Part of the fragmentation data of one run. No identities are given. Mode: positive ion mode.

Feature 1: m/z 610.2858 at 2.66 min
productMz = np.array([121.065,145.028,163.039,179.056,181.049,205.123,223.133,307.081,325.092,331.068,332.079,346.094,347.100,363.094,390.082,391.091,407.085,421.101,422.108,423.117,578.175])
i = np.array([3,3,100,3,7,3,5,6,8,3,2,4,3,3,9,9,2,13,9,7,12])

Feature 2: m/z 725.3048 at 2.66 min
productMz = np.array([122.060,136.076,138.092,152.071,166.086,172.039,182.081,190.050,194.081,200.092,204.066,212.092,255.112,259.108,283.108,297.123,301.118,315.133,319.128,323.103,325.118,333.145,343.131,351.155,357.145,508.208])
i = np.array([3,2,4,20,13,15,39,4,100,5,99,88,3,4,6,2,12,7,9,5,17,10,4,3,11,5])

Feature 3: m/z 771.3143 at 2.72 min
productMz = np.array([108.081,136.076,145.029,152.071,177.055,182.081,194.081,200.092,212.092,255.112,259.108,271.109,283.059,283.106,285.124,287.102,301.118,311.102,312.110,313.071,313.112,315.134,319.129,337.072,339.098,340.106,341.114,343.129,345.145,371.124,373.140,403.151,508.173,534.188,540.197,566.216])
i = np.array([12,39,20,21,95,100,85,12,84,9,16,11,16,11,9,9,26,29,11,30,12,15,28,18,36,14,40,27,10,64,55,18,19,11,18,17])

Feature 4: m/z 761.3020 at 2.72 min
productMz = np.array([148.037,162.052,179.055,180.063,188.177,222.073,248.090,257.985,317.753,321.122,380.135,387.117,388.927,405.161,536.195,613.634,729.262,761.298])
i = np.array([10,3,100,13,2,3,67,2,2,2,11,2,2,9,3,2,3,18])

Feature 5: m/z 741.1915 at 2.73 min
productMz = np.array([119.049,147.044,165.055,166.087,177.054,212.093,271.060,283.060,291.087,309.074,313.070,323.091,337.071,349.070,367.081,379.081,397.091,415.102,433.114])
i = np.array([9,100,3,9,5,2,5,26,7,5,50,3,19,6,13,7,7,12,12])

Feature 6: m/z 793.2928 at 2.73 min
productMz = np.array([179.055,208.058,222.074,234.074,362.089,389.132,391.147,393.106,394.114,594.201,761.267,793.300])
i = np.array([12,12,5,100,2,6,2,4,8,2,6,9])

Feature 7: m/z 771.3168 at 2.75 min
productMz = np.array([108.081,136.075,145.028,152.071,177.055,182.081,194.081,200.092,207.065,212.092,259.109,271.109,283.060,295.061,301.117,311.102,313.070,313.122,315.134,319.129,337.071,339.100,341.113,343.130,357.109,367.082,371.124,372.130,373.141,379.082,397.093,415.104,433.113,508.174,540.198,566.218])
i = np.array([4,13,27,4,100,60,37,4,9,32,4,4,31,4,15,11,45,4,4,10,22,19,10,8,8,10,21,7,18,12,8,9,4,9,10,4])

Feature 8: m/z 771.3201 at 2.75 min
productMz = np.array([117.034,136.076,145.028,152.071,177.055,182.081,194.081,200.092,207.065,212.092,259.108,283.060,301.120,309.076,311.102,313.070,313.110,321.097,323.092,337.070,339.097,341.115,349.071,357.107,361.072,367.081,371.124,372.133,373.139,379.082,397.093,403.150,415.103,433.112,508.171,540.195])
i = np.array([6,8,28,7,100,38,28,7,8,22,3,41,3,6,3,60,3,3,7,24,13,11,6,7,7,16,17,7,13,13,10,3,14,13,7,6])

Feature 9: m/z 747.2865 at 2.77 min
productMz = np.array([95.906,123.165,144.829,179.055,234.074,243.087,287.080,317.088,339.096,361.080,391.146,393.106,505.867,518.159,580.543,583.103,628.120,639.238,683.237,715.257,747.284])
i = np.array([3,3,3,18,25,3,3,18,5,100,4,16,3,4,3,3,3,3,10,13,48])

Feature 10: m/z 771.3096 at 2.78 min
productMz = np.array([136.076,145.029,152.071,177.055,182.081,194.081,200.092,212.092,259.108,271.059,283.060,301.119,309.079,311.102,313.071,313.110,315.134,325.081,337.071,339.099,340.106,341.115,343.130,349.069,357.107,367.081,371.124,372.129,373.140,379.081,397.092,415.103,433.115,508.170,540.198,566.216])
i = np.array([4,30,4,100,48,29,3,18,4,3,43,12,4,9,67,4,4,7,25,11,5,9,3,4,4,7,11,4,13,11,8,12,12,8,4,3])

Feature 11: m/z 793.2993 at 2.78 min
productMz = np.array([85.078,148.036,179.055,204.938,208.058,222.073,234.074,312.045,319.069,389.136,393.107,394.114,513.222,562.173,761.268,793.297])
i = np.array([2,3,10,2,15,4,100,2,3,3,3,13,3,4,9,5])

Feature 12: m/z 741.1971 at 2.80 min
productMz = np.array([81.034,103.054,119.049,131.049,140.068,147.044,149.059,177.055,182.081,204.065,212.092,275.091,283.060,287.054,299.054,311.054,313.071,325.071,329.066,337.070,339.086,347.125,349.071,353.065,361.071,367.083,377.066,379.079,383.075,395.078,397.093,413.088,415.100,431.099,433.112,449.108])
i = np.array([4,17,3,98,9,62,6,6,3,3,4,3,26,7,52,6,34,8,100,15,3,3,3,40,4,14,7,4,20,14,3,11,4,18,4,15])

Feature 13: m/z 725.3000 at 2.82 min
productMz = np.array([96.081,110.097,120.081,138.091,152.071,166.087,177.055,182.081,194.081,204.065,212.092,220.097,259.108,285.087,287.103,295.108,301.118,311.103,313.118,319.129,321.088,339.098,341.112,357.108,371.124,373.141,399.159,442.175,460.187,476.183,492.177,496.170,504.177,522.190,528.198,536.203])
i = np.array([3,7,3,22,3,28,3,3,8,6,6,5,13,3,3,8,21,12,6,22,3,57,7,24,100,7,2,3,8,6,5,12,12,6,6,20])

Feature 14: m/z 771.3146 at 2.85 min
productMz = np.array([145.029,177.055,181.221,182.081,194.082,197.827,200.093,212.092,259.106,271.109,283.061,285.125,301.118,311.102,313.070,325.081,337.071,339.098,341.113,343.131,371.124,372.133,373.140,397.089,401.041,425.432,473.311,536.661])
i = np.array([24,100,5,62,55,6,6,46,9,10,13,6,24,10,50,10,11,10,25,6,26,7,35,8,7,7,6,7])

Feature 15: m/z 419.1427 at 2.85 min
productMz = np.array([85.029,102.009,136.075,166.086,225.103,240.090,243.113,253.097,257.091,259.109,271.108,275.104,281.093,285.089,299.103,309.088,313.081,327.098,341.114,345.108,355.094,359.124,360.134,365.839,369.108,373.103,387.119])
i = np.array([3,3,10,14,3,12,6,27,4,10,100,5,9,5,37,6,10,34,3,22,13,44,3,3,4,57,62])

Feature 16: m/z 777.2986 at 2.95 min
productMz = np.array([91.908,159.042,175.037,192.950,289.876,329.089,332.077,340.283,347.061,347.100,369.107,391.090,397.165,423.117,513.117,556.169,588.198,589.197,745.264,777.305])
i = np.array([3,10,3,3,3,5,16,2,4,28,6,100,3,42,3,10,25,3,3,40])

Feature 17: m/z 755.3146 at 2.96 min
productMz = np.array([173.096,214.978,220.098,245.095,315.098,325.119,340.269,341.114,347.123,368.102,369.109,375.402,387.118,400.126,401.135,534.187,538.216,566.214,643.111,729.041])
i = np.array([4,4,5,4,33,13,4,12,7,40,100,4,21,17,48,14,4,95,5,4])

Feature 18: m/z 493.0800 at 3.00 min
productMz = np.array([83.955,85.028,139.016,160.998,163.040,179.008,196.974,243.084,255.016,261.095,272.982,304.064,341.062,365.088,417.068,493.077])
i = np.array([2,2,2,3,3,19,22,10,48,14,22,2,4,3,32,100])

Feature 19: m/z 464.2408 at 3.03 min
productMz = np.array([107.086,108.081,136.076,172.039,204.066,355.129,387.155])
i = np.array([4,9,100,8,29,28,18])

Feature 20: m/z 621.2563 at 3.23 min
productMz = np.array([79.879,80.017,155.924,239.801,404.160,406.179,407.278,446.174,448.187,464.181,585.239,621.265])
i = np.array([5,5,7,9,7,10,8,28,64,100,8,12])

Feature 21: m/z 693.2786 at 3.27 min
productMz = np.array([77.047,136.076,154.050,158.060,204.066,214.075,218.081,227.035,236.092,241.097,246.077,250.107,259.109,264.086,269.092,287.103,305.113,321.122,339.134,351.098,357.145,371.161,451.289,488.182,504.104,504.171,506.192,536.202,582.543,642.032])
i = np.array([3,17,5,5,5,5,71,4,16,10,6,100,5,4,5,41,43,4,24,14,12,17,7,5,3,23,6,13,3,4])

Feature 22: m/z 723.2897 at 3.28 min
productMz = np.array([136.076,248.092,278.065,280.118,287.102,293.089,301.119,306.096,456.155,474.167,502.160,534.187,566.214])
i = np.array([2,7,4,5,3,4,5,13,2,7,5,27,100])

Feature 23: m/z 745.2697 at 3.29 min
productMz = np.array([87.069,271.143,302.100,314.063,323.212,329.088,329.684,542.153,557.183,574.179,588.110,588.194,589.203,648.882,701.240,745.271])
i = np.array([4,4,19,26,4,32,4,22,6,100,6,38,23,5,5,54])

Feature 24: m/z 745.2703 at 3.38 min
productMz = np.array([302.099,314.063,327.096,329.087,542.154,557.178,574.180,588.195,589.202,745.270])
i = np.array([18,27,6,31,20,6,100,37,22,50])

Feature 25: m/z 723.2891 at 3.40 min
productMz = np.array([136.076,248.092,278.066,280.118,287.103,301.116,305.115,306.097,355.130,387.156,474.165,502.160,506.196,508.172,534.189,566.214])
i = np.array([5,5,2,5,12,2,9,7,2,2,2,5,3,2,21,100])

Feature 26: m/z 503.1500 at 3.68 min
productMz = np.array([78.067,89.060,111.993,165.178,212.037,255.157,283.151,295.105,309.088,341.113,343.128,362.095,382.008,411.119,417.210,439.111,457.121,459.220,471.138,503.143])
i = np.array([3,19,3,4,3,13,4,5,4,4,3,3,3,5,33,18,11,100,34,4])

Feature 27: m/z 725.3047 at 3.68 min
productMz = np.array([90.914,162.055,194.081,215.082,233.092,290.102,304.118,324.764,325.114,342.123,343.130,357.146,359.124,374.149,375.157,389.172,494.191,522.185,536.202,554.218,568.228,569.238])
i = np.array([4,18,8,4,8,6,20,5,5,5,8,20,7,7,5,27,8,9,100,6,26,37])

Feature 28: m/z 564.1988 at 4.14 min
productMz = np.array([127.039,136.076,178.050,188.035,192.066,206.045,257.091,267.077,267.113,271.107,293.093,294.100,295.108,299.104,307.072,313.118,321.087,323.102,339.098,341.113,349.083,367.093,385.104])
i = np.array([2,4,27,9,3,3,2,2,3,3,15,3,9,3,17,4,10,11,49,3,19,20,100])

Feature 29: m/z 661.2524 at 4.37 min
productMz = np.array([472.173,523.501,531.225,556.193,559.219,587.214,619.140,619.241,661.251])
i = np.array([13,2,7,3,36,10,3,100,39])

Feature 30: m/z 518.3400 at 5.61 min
productMz = np.array([95.085,195.065,241.072,263.048,319.110,375.172,431.235,456.429,487.297,518.339])
i = np.array([2,2,2,17,40,100,44,2,33,9])

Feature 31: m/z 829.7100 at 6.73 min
productMz = np.array([81.070,82.025,83.086,95.086,97.101,111.117,145.101,151.075,189.091,191.107,253.123,269.116,271.133,281.117,283.133,284.104,285.111,287.128,297.113,299.128,301.142,415.358,444.215,449.445,550.404,551.403,563.409,565.429,673.584,811.696,829.706])
i = np.array([5,2,5,3,4,3,3,16,3,4,3,3,4,5,12,15,26,5,10,100,4,3,3,2,16,3,18,4,3,3,30])

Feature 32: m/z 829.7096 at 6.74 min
productMz = np.array([85.102,97.101,130.171,135.855,151.075,283.133,284.104,285.112,297.110,299.127,550.400,563.409,735.106,744.049,829.709])
i = np.array([4,4,4,3,9,7,14,26,8,100,17,16,4,4,17])

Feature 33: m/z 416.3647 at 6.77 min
productMz = np.array([123.081,150.068,151.075,152.083,164.083,177.091,191.107,416.365])
i = np.array([2,24,100,10,5,5,28,100])

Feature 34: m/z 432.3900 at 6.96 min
productMz = np.array([121.065,136.089,164.083,164.115,165.090,166.095,167.097,205.123,206.126,207.129,432.387])
i = np.array([1,1,17,1,47,45,18,5,7,3,100])

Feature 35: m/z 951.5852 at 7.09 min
productMz = np.array([91.910,105.929,146.136,246.770,265.132,325.156,425.784,595.255,613.265,641.259,919.559])
i = np.array([7,7,6,7,9,12,6,39,26,100,32])

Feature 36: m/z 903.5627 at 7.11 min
productMz = np.array([115.895,220.074,324.859,355.437,418.714,491.212,565.245,595.256,597.036,609.237,610.243,624.257,625.267,703.222,891.015,903.554])
i = np.array([6,5,5,6,5,10,100,6,6,8,7,70,50,6,5,28])

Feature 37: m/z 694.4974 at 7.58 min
productMz = np.array([327.078,383.141,439.204,495.266,551.329,607.392,656.829,663.454])
i = np.array([17,45,65,100,45,60,2,37])

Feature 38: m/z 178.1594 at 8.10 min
productMz = np.array([79.051,88.022,89.964,90.948,91.054,99.948,101.964,113.964,115.979,119.049,121.089,124.906,131.974,133.990,149.121,149.985,150.956,154.942,159.970,172.953,178.159])
i = np.array([1,7,5,5,2,2,2,4,2,7,1,1,26,2,2,11,2,2,2,6,100])

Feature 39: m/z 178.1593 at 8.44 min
productMz = np.array([88.021,89.963,90.947,113.964,119.049,131.974,131.997,132.945,141.959,149.120,149.984,154.942,159.969,178.159])
i = np.array([6,1,2,3,2,14,1,2,1,2,6,2,5,100])

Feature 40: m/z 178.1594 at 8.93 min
productMz = np.array([88.021,91.054,100.025,119.049,131.974,172.953,178.159])
i = np.array([8,9,2,30,12,4,100])

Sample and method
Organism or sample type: Cucumis melo (melon)
MS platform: Q Exactive
Sample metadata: material: leaves; time: 5 days; treatment: Bacillus subtilis triple mutant alone
Study: bacterized leaves
MassIVE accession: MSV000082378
